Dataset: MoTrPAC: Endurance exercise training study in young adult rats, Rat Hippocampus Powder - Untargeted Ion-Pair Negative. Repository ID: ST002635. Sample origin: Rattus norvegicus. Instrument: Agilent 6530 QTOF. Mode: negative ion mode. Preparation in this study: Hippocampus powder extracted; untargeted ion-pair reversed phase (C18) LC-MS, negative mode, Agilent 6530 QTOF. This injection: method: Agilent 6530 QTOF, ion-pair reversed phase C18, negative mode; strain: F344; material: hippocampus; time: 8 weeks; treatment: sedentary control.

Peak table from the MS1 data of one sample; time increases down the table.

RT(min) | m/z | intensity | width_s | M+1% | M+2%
1.47 | 303.013 | 3.8e3 | 20 | - | -
1.47 | 899.185 | 3.0e3 | 6 | 29 | -
1.47 | 1040.204 | 2.4e3 | 7 | 26 | -
1.47 | 1181.221 | 1.9e3 | 5 | - | -
1.47 | 774.139 | 1.5e3 | 5 | - | -
1.47 | 1062.183 | 1.2e3 | 5 | - | -
1.47 | 1082.253 | 1.2e3 | 7 | - | -
1.47 | 1155.149 | 1.1e3 | 6 | - | -
1.47 | 1020.139 | 9.5e2 | 14 | - | -
1.48 | 647.164 | 4.1e3 | 11 | 23 | -
1.48 | 506.143 | 2.0e3 | 10 | - | -
1.48 | 1112.265 | 1.6e3 | 10 | - | -
1.48 | 486.080 | 1.5e3 | 10 | - | -
1.48 | 971.246 | 1.5e3 | 8 | 46 | -
1.48 | 1197.194 | 1.4e3 | 6 | - | -
1.48 | 502.053 | 1.0e3 | 9 | - | -
1.48 | 830.226 | 1.0e3 | 9 | - | -
1.50 | 746.135 | 3.4e3 | 12 | 30 | -
1.50 | 967.151 | 2.2e3 | 8 | - | -
1.50 | 643.071 | 2.1e3 | 15 | - | -
1.50 | 174.041 | 2.0e3 | 12 | - | -
1.50 | 810.163 | 2.0e3 | 10 | - | -
1.50 | 1130.154 | 1.6e3 | 8 | - | -
1.50 | 242.081 | 1.4e3 | 8 | - | -
1.50 | 59.015 | 1.3e3 | 11 | - | -
1.50 | 826.134 | 1.3e3 | 10 | - | -
1.50 | 649.081 | 1.0e3 | 18 | - | -
1.50 | 973.163 | 9.6e2 | 10 | - | -
1.52 | 784.088 | 4.7e3 | 9 | 15 | -
1.52 | 768.117 | 4.6e3 | 13 | 25 | -
1.52 | 627.097 | 4.6e3 | 12 | 17 | -
1.52 | 1070.219 | 3.8e3 | 12 | 41 | 20
1.52 | 601.022 | 2.7e3 | 16 | - | -
1.52 | 951.183 | 2.5e3 | 10 | 27 | -
1.52 | 1092.201 | 2.5e3 | 11 | 29 | -
1.52 | 1072.136 | 2.3e3 | 12 | - | -
1.52 | 931.118 | 2.3e3 | 13 | 26 | -
1.52 | 1108.172 | 1.4e3 | 11 | 56 | -
1.52 | 669.143 | 1.4e3 | 8 | - | -
1.52 | 1114.185 | 1.2e3 | 10 | - | -
1.52 | 1134.249 | 1.1e3 | 9 | - | -
1.52 | 689.210 | 9.8e2 | 8 | - | -
1.53 | 929.201 | 4.6e3 | 10 | 25 | -
1.53 | 909.136 | 4.5e3 | 13 | 22 | -
1.53 | 1169.191 | 4.2e3 | 11 | 36 | -
1.53 | 925.106 | 3.1e3 | 13 | 34 | -
1.53 | 606.119 | 2.8e3 | 13 | 38 | -
1.53 | 790.098 | 1.9e3 | 15 | - | -
1.53 | 142.998 | 1.0e3 | 5 | - | -
1.55 | 1050.154 | 4.1e3 | 12 | 29 | 19
1.55 | 1191.174 | 4.0e3 | 12 | 33 | 24
1.55 | 314.028 | 3.3e3 | 10 | - | -
1.55 | 1084.093 | 1.5e3 | 12 | - | -
1.55 | 987.123 | 1.4e3 | 13 | 35 | 82
1.55 | 173.010 | 1.3e3 | 18 | - | -
1.55 | 969.067 | 1.2e3 | 13 | - | -
1.57 | 947.089 | 2.8e3 | 11 | - | -
1.57 | 239.938 | 2.7e3 | 15 | - | -
1.57 | 1066.125 | 2.6e3 | 14 | 42 | 30
1.57 | 563.070 | 2.4e3 | 14 | - | -
1.57 | 1171.109 | 2.2e3 | 12 | 34 | -
1.57 | 1030.090 | 1.9e3 | 15 | 37 | -
1.57 | 1062.027 | 1.7e3 | 10 | - | -
1.57 | 318.987 | 1.7e3 | 11 | - | -
1.57 | 969.075 | 1.3e3 | 9 | - | -
1.57 | 1094.117 | 1.2e3 | 11 | - | -
1.57 | 965.058 | 1.1e3 | 14 | - | -
1.57 | 963.062 | 1.1e3 | 16 | - | -
1.57 | 901.026 | 9.8e2 | 14 | - | -
1.57 | 618.987 | 9.5e2 | 13 | - | -
1.58 | 883.060 | 3.1e3 | 11 | 24 | -
1.58 | 460.005 | 3.1e3 | 17 | - | -
1.58 | 1127.145 | 2.8e3 | 11 | 38 | 23
1.58 | 742.041 | 2.8e3 | 15 | - | -
1.58 | 1165.095 | 2.6e3 | 9 | - | -
1.58 | 1088.105 | 2.2e3 | 14 | - | -
1.58 | 623.003 | 2.0e3 | 15 | - | -
1.58 | 1148.125 | 9.8e2 | 16 | - | -
1.58 | 1128.064 | 9.4e2 | 12 | - | -
1.60 | 867.089 | 4.7e3 | 13 | 22 | -
1.60 | 1149.126 | 4.3e3 | 11 | 31 | -
1.60 | 986.126 | 4.1e3 | 13 | - | -
1.60 | 726.070 | 3.7e3 | 13 | - | -
1.60 | 1008.108 | 3.4e3 | 14 | 30 | -
1.60 | 764.023 | 2.6e3 | 13 | - | -
1.60 | 889.071 | 2.0e3 | 15 | - | -
1.60 | 943.076 | 1.4e3 | 11 | - | -
1.60 | 1106.077 | 1.3e3 | 15 | - | -
1.60 | 802.060 | 1.1e3 | 11 | - | -
1.62 | 585.051 | 3.1e3 | 17 | 18 | -
1.62 | 1187.078 | 2.5e3 | 11 | 47 | 27
1.62 | 905.042 | 2.5e3 | 15 | - | -
1.62 | 1024.078 | 2.3e3 | 12 | 35 | -
1.62 | 748.052 | 2.2e3 | 17 | - | -
1.62 | 466.013 | 1.7e3 | 19 | - | -
1.62 | 1052.071 | 1.3e3 | 8 | 42 | -
1.62 | 1104.074 | 1.2e3 | 12 | - | -
1.62 | 923.010 | 9.9e2 | 15 | - | -
1.62 | 477.970 | 9.8e2 | 11 | - | -
1.62 | 779.991 | 9.5e2 | 15 | - | -
1.63 | 607.034 | 1.9e3 | 17 | - | -
1.63 | 1084.010 | 1.0e3 | 18 | - | -
1.63 | 803.979 | 1.0e3 | 9 | - | -
1.63 | 1193.088 | 9.8e2 | 14 | - | -
1.65 | 1046.059 | 2.5e3 | 12 | - | -
1.65 | 1068.043 | 1.9e3 | 17 | 24 | -
1.65 | 927.023 | 1.5e3 | 15 | - | -
1.65 | 1110.087 | 1.4e3 | 16 | 50 | -
1.65 | 942.995 | 1.3e3 | 8 | - | -
1.65 | 318.988 | 1.2e3 | 8 | - | -
1.65 | 781.990 | 1.0e3 | 14 | - | -
1.65 | 1105.991 | 9.8e2 | 15 | - | -
1.65 | 828.048 | 9.8e2 | 7 | - | -
1.65 | 1126.059 | 9.7e2 | 14 | - | -
1.65 | 760.007 | 9.4e2 | 14 | - | -
1.67 | 383.097 | 1.9e3 | 11 | - | -
1.67 | 786.005 | 1.6e3 | 15 | - | -
1.67 | 921.013 | 1.3e3 | 11 | - | -
1.67 | 911.053 | 1.2e3 | 16 | - | -
1.67 | 770.034 | 1.1e3 | 14 | - | -
1.67 | 1148.036 | 9.8e2 | 14 | - | -
1.68 | 1090.023 | 1.3e3 | 11 | - | -
1.70 | 970.980 | 1.3e3 | 8 | - | -
1.72 | 949.005 | 1.1e3 | 16 | - | -
1.72 | 629.017 | 1.1e3 | 10 | - | -
1.72 | 481.988 | 1.1e3 | 31 | - | -
1.73 | 243.063 | 1.4e3 | 15 | - | -
1.73 | 964.972 | 1.1e3 | 12 | - | -
1.75 | 148.044 | 2.5e3 | 9 | - | -
1.75 | 205.036 | 1.2e3 | 10 | - | -
1.77 | 111.021 | 1.8e3 | 12 | - | -
1.80 | 141.017 | 1.5e3 | 12 | - | -
1.80 | 145.062 | 1.2e3 | 8 | - | -
1.80 | 563.994 | 1.1e3 | 16 | - | -
1.80 | 469.033 | 1.0e3 | 12 | - | -
1.80 | 573.012 | 9.6e2 | 9 | - | -
1.82 | 319.078 | 2.3e3 | 6 | - | -
1.82 | 222.082 | 1.1e3 | 16 | - | -
1.82 | 306.032 | 1.1e3 | 10 | - | -
1.82 | 559.068 | 1.1e3 | 8 | - | -
1.83 | 488.013 | 1.1e3 | 10 | - | -
1.83 | 233.021 | 1.1e3 | 8 | - | -
1.83 | 395.061 | 9.7e2 | 6 | - | -
1.86 | 230.047 | 1.6e3 | 10 | - | -
1.86 | 388.037 | 1.1e3 | 7 | - | -
1.90 | 570.012 | 1.3e3 | 10 | 47 | -
1.90 | 143.992 | 1.2e3 | 9 | - | -
1.90 | 638.973 | 1.1e3 | 17 | - | -
1.90 | 299.006 | 1.1e3 | 17 | - | -
1.91 | 381.010 | 1.1e3 | 23 | - | -
1.91 | 146.966 | 1.0e3 | 20 | - | -
1.95 | 463.013 | 1.5e3 | 10 | - | -
1.96 | 117.929 | 1.4e3 | 18 | - | -
1.96 | 724.997 | 1.1e3 | 7 | - | -
1.98 | 479.006 | 1.8e3 | 10 | - | -
1.98 | 556.971 | 1.3e3 | 30 | - | -
1.98 | 496.978 | 1.3e3 | 11 | - | -
1.98 | 250.972 | 1.1e3 | 7 | - | -
1.98 | 674.951 | 1.0e3 | 9 | - | -
2.00 | 533.046 | 1.9e3 | 8 | - | -
2.00 | 414.978 | 1.6e3 | 9 | - | -
2.00 | 498.978 | 1.1e3 | 13 | - | -
2.00 | 538.997 | 1.0e3 | 17 | - | -
2.00 | 430.971 | 9.8e2 | 9 | - | -
2.00 | 504.999 | 9.4e2 | 10 | - | -
2.01 | 473.023 | 2.2e3 | 7 | - | -
2.01 | 574.955 | 1.1e3 | 18 | - | -
2.01 | 375.019 | 1.0e3 | 7 | - | -
2.01 | 578.983 | 1.0e3 | 13 | - | -
2.03 | 293.052 | 2.9e3 | 11 | - | -
2.03 | 234.958 | 2.9e3 | 12 | - | -
2.03 | 451.042 | 2.1e3 | 9 | - | -
2.03 | 220.008 | 1.6e3 | 15 | - | -
2.03 | 574.997 | 1.0e3 | 8 | - | -
2.05 | 397.007 | 2.7e3 | 9 | - | -
2.05 | 321.019 | 1.1e3 | 10 | - | -
2.05 | 408.960 | 1.0e3 | 11 | - | -
2.06 | 621.001 | 1.2e3 | 14 | - | -
2.06 | 315.002 | 9.4e2 | 8 | - | -
2.11 | 480.986 | 1.0e3 | 19 | - | -
2.13 | 474.970 | 9.7e2 | 29 | - | -
2.16 | 957.969 | 4.5e3 | 6 | - | -
2.16 | 1062.020 | 3.8e3 | 7 | - | -
2.16 | 333.142 | 1.7e3 | 7 | - | -
2.16 | 338.085 | 9.6e2 | 6 | - | -
2.18 | 1072.031 | 2.6e3 | 5 | - | -
2.18 | 1051.092 | 2.5e3 | 4 | - | -
2.18 | 250.952 | 1.9e3 | 8 | - | -
2.18 | 530.184 | 1.5e3 | 5 | - | -
2.18 | 580.164 | 1.2e3 | 6 | - | -
2.18 | 1157.983 | 1.1e3 | 6 | - | -
2.18 | 1101.071 | 1.0e3 | 4 | - | -
2.20 | 180.067 | 3.6e3 | 8 | - | -
2.20 | 409.129 | 1.7e3 | 8 | - | -
2.20 | 486.223 | 1.5e3 | 10 | - | -
2.20 | 354.083 | 1.5e3 | 5 | - | -
2.20 | 480.203 | 1.4e3 | 6 | - | -
2.20 | 562.204 | 1.3e3 | 6 | - | -
2.20 | 304.103 | 1.1e3 | 5 | - | -
2.20 | 436.243 | 1.1e3 | 4 | - | -
2.20 | 420.057 | 9.8e2 | 9 | - | -
2.21 | 415.148 | 1.5e3 | 11 | - | -
2.21 | 612.186 | 1.1e3 | 10 | - | -
2.23 | 325.041 | 2.1e3 | 9 | - | -
2.23 | 491.132 | 1.6e3 | 11 | - | -
2.23 | 215.065 | 1.2e3 | 15 | - | -
2.23 | 551.133 | 1.2e3 | 6 | - | -
2.23 | 568.224 | 1.1e3 | 9 | - | -
2.25 | 459.120 | 2.0e3 | 5 | - | -
2.25 | 534.090 | 1.6e3 | 11 | - | -
2.25 | 59.015 | 1.1e3 | 6 | - | -
2.25 | 540.106 | 9.4e2 | 11 | - | -
2.26 | 463.013 | 1.1e3 | 4 | - | -
2.28 | 452.083 | 1.9e3 | 27 | - | -
2.28 | 472.052 | 1.1e3 | 10 | - | -
2.28 | 1033.990 | 1.1e3 | 10 | - | -
2.28 | 710.048 | 1.1e3 | 10 | - | -
2.30 | 117.929 | 1.6e3 | 25 | - | -
2.30 | 552.057 | 1.5e3 | 18 | - | -
2.30 | 528.069 | 1.0e3 | 30 | - | -
2.31 | 424.137 | 2.7e3 | 8 | - | -
2.31 | 446.117 | 1.6e3 | 3 | - | -
2.31 | 550.060 | 9.5e2 | 8 | - | -
2.33 | 649.193 | 1.6e3 | 10 | - | -
2.33 | 705.132 | 1.2e3 | 7 | - | -
2.33 | 395.096 | 1.2e3 | 10 | - | -
2.33 | 407.067 | 1.1e3 | 16 | - | -
2.35 | 523.156 | 2.7e3 | 13 | - | -
2.35 | 288.077 | 1.4e3 | 24 | - | -
2.35 | 676.231 | 1.4e3 | 14 | - | -
2.35 | 623.132 | 1.3e3 | 23 | - | -
2.35 | 570.141 | 1.1e3 | 10 | - | -
2.36 | 589.319 | 3.3e3 | 5 | - | -
2.36 | 487.090 | 2.4e3 | 8 | 42 | -
2.36 | 212.091 | 2.4e3 | 6 | - | -
2.36 | 594.230 | 2.2e3 | 9 | 49 | -
2.36 | 702.295 | 2.1e3 | 9 | - | -
2.36 | 600.251 | 1.7e3 | 13 | - | -
2.36 | 605.158 | 1.6e3 | 22 | - | -
2.36 | 132.924 | 1.6e3 | 15 | - | -
2.36 | 645.168 | 1.6e3 | 9 | - | -
2.36 | 689.294 | 1.5e3 | 5 | - | -
2.36 | 572.098 | 1.4e3 | 7 | - | -
2.36 | 778.278 | 1.4e3 | 10 | - | -
2.36 | 417.074 | 1.3e3 | 12 | - | -
2.36 | 708.314 | 1.2e3 | 6 | - | -
2.36 | 535.110 | 1.2e3 | 22 | - | -
2.36 | 115.920 | 1.2e3 | 8 | - | -
2.36 | 683.125 | 1.2e3 | 10 | - | -
2.36 | 659.139 | 1.1e3 | 9 | - | -
2.36 | 200.057 | 1.1e3 | 7 | - | -
2.36 | 454.215 | 1.1e3 | 6 | - | -
2.36 | 688.189 | 9.8e2 | 4 | - | -
2.36 | 852.186 | 9.7e2 | 7 | - | -
2.38 | 436.242 | 4.6e3 | 7 | 24 | -
2.38 | 430.224 | 4.1e3 | 7 | 21 | -
2.38 | 130.088 | 3.8e3 | 7 | - | -
2.38 | 696.275 | 3.5e3 | 7 | 28 | -
2.38 | 558.165 | 3.4e3 | 9 | 58 | -
2.38 | 441.154 | 3.1e3 | 10 | - | -
2.38 | 518.245 | 3.1e3 | 8 | 29 | -
2.38 | 643.173 | 2.9e3 | 10 | - | -
2.38 | 359.150 | 2.6e3 | 10 | - | -
2.38 | 565.184 | 2.6e3 | 8 | - | -
2.38 | 289.184 | 2.5e3 | 8 | - | -
2.38 | 714.246 | 2.5e3 | 6 | 58 | 58
2.38 | 665.303 | 2.4e3 | 7 | - | -
2.38 | 555.234 | 2.4e3 | 7 | - | -
2.38 | 564.181 | 2.2e3 | 7 | - | -
2.38 | 720.266 | 2.2e3 | 7 | - | -
2.38 | 442.263 | 2.1e3 | 8 | - | -
2.38 | 583.299 | 2.0e3 | 6 | - | -
2.38 | 530.197 | 1.9e3 | 9 | - | -
2.38 | 612.201 | 1.9e3 | 6 | - | -
2.38 | 543.199 | 1.8e3 | 11 | - | -
2.38 | 448.195 | 1.8e3 | 8 | - | -
2.38 | 601.271 | 1.7e3 | 4 | - | -
2.38 | 536.218 | 1.7e3 | 7 | - | -
2.38 | 618.222 | 1.5e3 | 8 | - | -
2.38 | 699.114 | 1.5e3 | 21 | - | -
2.38 | 665.159 | 1.4e3 | 12 | - | -
2.38 | 412.114 | 1.3e3 | 10 | - | -
2.38 | 569.091 | 1.3e3 | 10 | - | -
2.38 | 569.188 | 1.3e3 | 6 | - | -
2.38 | 671.322 | 1.3e3 | 9 | - | -
2.38 | 517.138 | 1.3e3 | 12 | - | -
2.38 | 640.166 | 1.3e3 | 7 | - | -
2.38 | 765.279 | 1.3e3 | 6 | - | -
2.38 | 802.270 | 1.2e3 | 5 | - | -
2.38 | 342.987 | 1.2e3 | 13 | - | -
2.38 | 809.244 | 1.2e3 | 9 | - | -
2.38 | 583.153 | 1.2e3 | 11 | - | -
2.38 | 663.147 | 1.1e3 | 7 | - | -
2.38 | 539.127 | 1.1e3 | 12 | - | -
2.38 | 855.371 | 1.1e3 | 7 | - | -
2.38 | 784.295 | 1.0e3 | 7 | - | -
2.38 | 543.129 | 9.5e2 | 16 | - | -
2.38 | 689.137 | 9.4e2 | 7 | - | -
2.40 | 430.076 | 3.7e3 | 10 | - | -
2.40 | 512.226 | 3.5e3 | 8 | 30 | -
2.40 | 625.201 | 3.3e3 | 11 | 34 | -
2.40 | 631.219 | 3.2e3 | 10 | 31 | -
2.40 | 365.169 | 2.7e3 | 7 | - | -
2.40 | 702.292 | 2.6e3 | 7 | 61 | -
2.40 | 567.190 | 2.3e3 | 8 | - | -
2.40 | 447.173 | 2.2e3 | 13 | - | -
2.40 | 827.219 | 1.6e3 | 8 | - | -
2.40 | 815.265 | 1.5e3 | 7 | - | -
2.40 | 432.074 | 1.5e3 | 12 | - | -
2.40 | 796.250 | 1.4e3 | 9 | - | -
2.40 | 701.094 | 1.4e3 | 9 | - | -
2.40 | 867.322 | 1.3e3 | 8 | - | -
2.40 | 747.306 | 1.1e3 | 5 | - | -
2.40 | 573.103 | 1.1e3 | 8 | - | -
2.40 | 727.175 | 1.1e3 | 9 | - | -
2.40 | 694.206 | 1.0e3 | 5 | - | -
2.40 | 532.196 | 9.8e2 | 6 | - | -
2.41 | 472.125 | 2.8e3 | 14 | 34 | -
2.41 | 110.025 | 2.8e3 | 6 | - | -
2.41 | 541.130 | 1.8e3 | 25 | - | -
2.41 | 490.097 | 1.5e3 | 11 | - | -
2.41 | 831.226 | 1.5e3 | 7 | - | -
2.41 | 588.066 | 1.4e3 | 10 | - | -
2.41 | 725.175 | 1.3e3 | 12 | - | -
2.41 | 617.114 | 1.2e3 | 24 | - | -
2.41 | 683.116 | 1.1e3 | 16 | - | -
2.41 | 637.237 | 9.8e2 | 6 | - | -
2.41 | 878.251 | 9.5e2 | 9 | - | -
2.43 | 402.159 | 3.4e3 | 10 | - | -
2.43 | 478.143 | 3.3e3 | 13 | - | -
2.43 | 554.127 | 3.2e3 | 14 | - | -
2.43 | 512.080 | 2.4e3 | 15 | 48 | 49
2.43 | 662.187 | 2.0e3 | 12 | - | -
2.43 | 540.044 | 1.9e3 | 10 | - | -
2.43 | 111.021 | 1.5e3 | 6 | - | -
2.43 | 99.926 | 1.3e3 | 52 | - | -
2.43 | 612.045 | 1.2e3 | 11 | - | -
2.43 | 674.138 | 1.1e3 | 10 | - | -
2.43 | 707.203 | 1.0e3 | 9 | - | -
2.43 | 611.174 | 1.0e3 | 11 | - | -
2.43 | 574.099 | 9.9e2 | 4 | - | -
2.45 | 509.113 | 3.1e3 | 11 | 42 | -
2.45 | 360.998 | 2.5e3 | 17 | - | -
2.45 | 130.944 | 2.4e3 | 34 | - | -
2.45 | 543.052 | 1.8e3 | 10 | - | -
2.45 | 500.125 | 1.5e3 | 12 | - | -
2.45 | 470.056 | 1.5e3 | 21 | - | -
2.45 | 378.118 | 1.1e3 | 8 | - | -
2.45 | 599.143 | 1.0e3 | 22 | - | -
2.45 | 325.986 | 9.8e2 | 9 | - | -
2.45 | 591.072 | 9.6e2 | 9 | - | -
2.46 | 359.003 | 3.6e3 | 18 | - | -
2.46 | 543.048 | 3.5e3 | 9 | - | -
2.46 | 401.051 | 2.3e3 | 17 | - | -
2.46 | 494.110 | 1.9e3 | 12 | - | -
2.46 | 325.065 | 1.8e3 | 16 | - | -
2.46 | 591.113 | 1.6e3 | 9 | - | -
2.46 | 572.100 | 1.6e3 | 12 | - | -
2.46 | 536.058 | 1.4e3 | 15 | - | -
2.46 | 516.989 | 1.3e3 | 10 | - | -
2.46 | 585.099 | 1.2e3 | 12 | - | -
2.46 | 807.176 | 9.7e2 | 5 | - | -
2.48 | 576.110 | 2.3e3 | 15 | 34 | -
2.48 | 423.032 | 2.1e3 | 14 | - | -
2.48 | 592.081 | 1.5e3 | 13 | - | -
2.48 | 560.145 | 1.4e3 | 8 | - | -
2.48 | 616.065 | 1.3e3 | 5 | - | -
2.48 | 594.081 | 1.2e3 | 13 | - | -
2.48 | 658.111 | 1.1e3 | 9 | - | -
2.48 | 523.009 | 1.1e3 | 13 | - | -
2.48 | 388.052 | 1.1e3 | 18 | - | -
2.48 | 382.977 | 9.8e2 | 6 | - | -
2.50 | 441.006 | 2.2e3 | 9 | - | -
2.50 | 505.036 | 2.0e3 | 16 | - | -
2.50 | 628.043 | 1.3e3 | 22 | - | -
2.50 | 483.052 | 1.3e3 | 11 | - | -
2.50 | 546.041 | 1.3e3 | 29 | - | -
2.50 | 692.058 | 1.3e3 | 8 | - | -
2.50 | 446.066 | 1.2e3 | 9 | - | -
2.51 | 134.047 | 2.5e3 | 11 | - | -
2.53 | 581.020 | 1.5e3 | 9 | - | -
2.55 | 534.080 | 1.4e3 | 10 | - | -
2.55 | 732.930 | 1.2e3 | 16 | - | -
2.55 | 810.018 | 1.1e3 | 6 | - | -
2.55 | 587.040 | 1.1e3 | 7 | - | -
2.55 | 562.987 | 9.4e2 | 20 | - | -
2.56 | 720.975 | 1.3e3 | 9 | - | -
2.56 | 374.992 | 1.2e3 | 11 | - | -
2.58 | 1033.984 | 1.2e3 | 11 | - | -
2.58 | 234.976 | 1.2e3 | 11 | - | -
2.60 | 474.967 | 1.6e3 | 17 | - | -
2.60 | 621.001 | 1.6e3 | 12 | - | -
2.60 | 299.006 | 1.3e3 | 13 | - | -
2.60 | 545.012 | 1.2e3 | 14 | - | -
2.60 | 714.959 | 1.0e3 | 14 | - | -
2.60 | 644.991 | 9.5e2 | 13 | - | -
2.63 | 463.011 | 1.9e3 | 14 | - | -
2.63 | 480.984 | 1.8e3 | 10 | - | -
2.63 | 638.971 | 1.7e3 | 17 | - | -
2.63 | 381.009 | 1.3e3 | 19 | - | -
